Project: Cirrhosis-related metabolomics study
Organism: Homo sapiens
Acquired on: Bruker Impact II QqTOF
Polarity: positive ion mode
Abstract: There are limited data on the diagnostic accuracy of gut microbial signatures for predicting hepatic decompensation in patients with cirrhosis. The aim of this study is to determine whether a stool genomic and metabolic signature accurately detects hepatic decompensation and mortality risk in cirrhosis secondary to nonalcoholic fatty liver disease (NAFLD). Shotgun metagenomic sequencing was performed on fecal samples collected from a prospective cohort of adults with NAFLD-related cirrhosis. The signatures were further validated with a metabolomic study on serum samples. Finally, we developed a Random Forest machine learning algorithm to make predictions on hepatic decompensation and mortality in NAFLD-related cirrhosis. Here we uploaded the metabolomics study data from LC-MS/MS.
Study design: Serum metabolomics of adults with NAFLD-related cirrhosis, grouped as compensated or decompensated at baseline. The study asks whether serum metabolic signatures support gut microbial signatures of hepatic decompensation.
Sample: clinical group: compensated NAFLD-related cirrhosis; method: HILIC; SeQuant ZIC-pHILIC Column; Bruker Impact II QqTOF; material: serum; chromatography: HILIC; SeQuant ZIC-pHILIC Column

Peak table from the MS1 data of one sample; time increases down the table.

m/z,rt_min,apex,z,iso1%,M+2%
155.980,16.63,9.7e2,-,-,-
119.094,16.63,5.8e2,-,-,-
309.162,16.63,4.9e2,-,-,-
177.067,16.66,6.3e2,-,-,-
173.991,16.72,5.3e2,-,-,-
116.990,16.75,4.3e2,-,-,-
140.074,16.75,4.2e2,-,-,-
264.224,16.78,6.3e2,-,-,-
311.207,16.82,6.1e2,-,-,-
125.076,16.82,4.7e2,-,-,-
116.990,16.84,5.2e2,-,-,-
83.025,16.85,1.8e3,-,-,-
307.216,16.85,7.3e2,-,-,-
315.241,16.86,5.4e2,-,-,-
217.044,16.87,6.5e2,-,-,-
315.236,16.93,5.3e2,-,-,-
177.129,16.96,8.5e2,-,-,-
523.350,16.96,8.1e2,-,-,-
127.103,16.96,6.8e2,-,-,-
292.204,17.00,1.8e3,-,-,-
82.030,17.00,8.7e2,-,-,-
393.201,17.05,2.1e3,-,-,-
140.073,17.05,1.3e3,-,-,-
158.097,17.05,1.0e3,-,-,-
369.080,17.10,2.4e3,-,-,-
533.088,17.10,2.1e3,-,-,-
138.058,17.10,1.4e3,-,-,-
240.974,17.10,1.4e3,-,-,-
180.079,17.10,1.2e3,-,-,-
451.086,17.10,1.2e3,-,-,-
814.995,17.15,2.0e3,-,-,-
404.979,17.15,1.7e3,-,-,-
615.091,17.15,1.6e3,-,-,-
740.001,17.15,1.4e3,-,-,-
781.004,17.15,1.3e3,-,-,-
699.003,17.15,1.3e3,-,-,-
897.000,17.15,1.2e3,-,-,-
979.005,17.15,1.1e3,-,-,-
711.110,17.20,1.5e3,-,-,-
624.009,17.20,1.3e3,2,47,-
688.060,17.20,1.2e3,-,-,-
770.062,17.20,1.2e3,-,-,-
793.110,17.20,1.0e3,-,-,-
647.058,17.20,8.9e2,-,-,-
591.002,17.20,8.0e2,-,-,-
531.060,17.20,6.1e2,-,-,-
490.058,17.20,4.9e2,-,-,-
695.065,17.25,1.4e3,2,52,-
777.072,17.25,1.2e3,-,-,-
736.068,17.25,1.2e3,-,-,-
654.070,17.25,1.2e3,-,-,-
818.072,17.25,1.1e3,-,-,-
729.055,17.25,1.0e3,-,-,-
904.011,17.25,8.7e2,2,69,-
900.071,17.25,8.3e2,-,-,-
613.063,17.25,8.1e2,-,-,-
945.016,17.25,7.8e2,-,-,-
146.024,17.25,6.9e2,-,-,-
262.987,17.25,6.8e2,-,-,-
952.019,17.30,2.4e3,-,-,-
911.519,17.30,1.5e3,-,-,-
135.008,17.30,4.4e2,-,-,-
829.517,17.35,1.5e3,-,-,-
945.000,17.35,8.0e2,-,-,-
986.015,17.35,7.6e2,-,-,-
886.040,17.35,5.6e2,-,-,-
543.993,17.40,6.6e2,-,-,-
508.997,17.40,6.2e2,-,-,-
268.982,17.45,2.2e3,-,-,-
919.026,17.45,1.7e3,-,-,-
993.522,17.45,1.2e3,2,120,-
878.522,17.45,9.5e2,-,-,-
269.213,17.45,8.6e2,-,-,-
866.359,17.45,8.3e2,-,-,-
433.167,17.45,7.5e2,-,-,-
888.354,17.45,6.9e2,-,-,-
228.991,17.45,6.2e2,-,-,-
976.029,17.45,4.8e2,-,-,-
625.990,17.45,4.7e2,-,-,-
897.699,17.50,2.1e3,3,88,-
947.696,17.50,2.0e3,-,-,-
920.360,17.50,2.0e3,-,-,-
925.372,17.50,1.8e3,-,-,-
1002.375,17.50,1.5e3,3,98,-
948.034,17.50,1.5e3,-,-,-
815.697,17.50,1.5e3,-,-,-
893.362,17.50,1.5e3,-,-,-
843.364,17.50,1.5e3,-,-,-
866.025,17.50,1.5e3,-,-,-
885.534,17.50,1.3e3,-,-,-
925.707,17.50,1.2e3,-,-,-
163.038,17.50,1.0e3,-,-,-
943.019,17.50,9.0e2,-,-,-
997.695,17.50,8.1e2,-,-,-
529.032,17.50,7.7e2,-,-,-
861.016,17.50,6.9e2,-,-,-
839.024,17.50,6.1e2,-,-,-
816.362,17.50,5.7e2,-,-,-
783.696,17.50,5.2e2,3,80,-
761.230,17.50,5.0e2,-,-,-
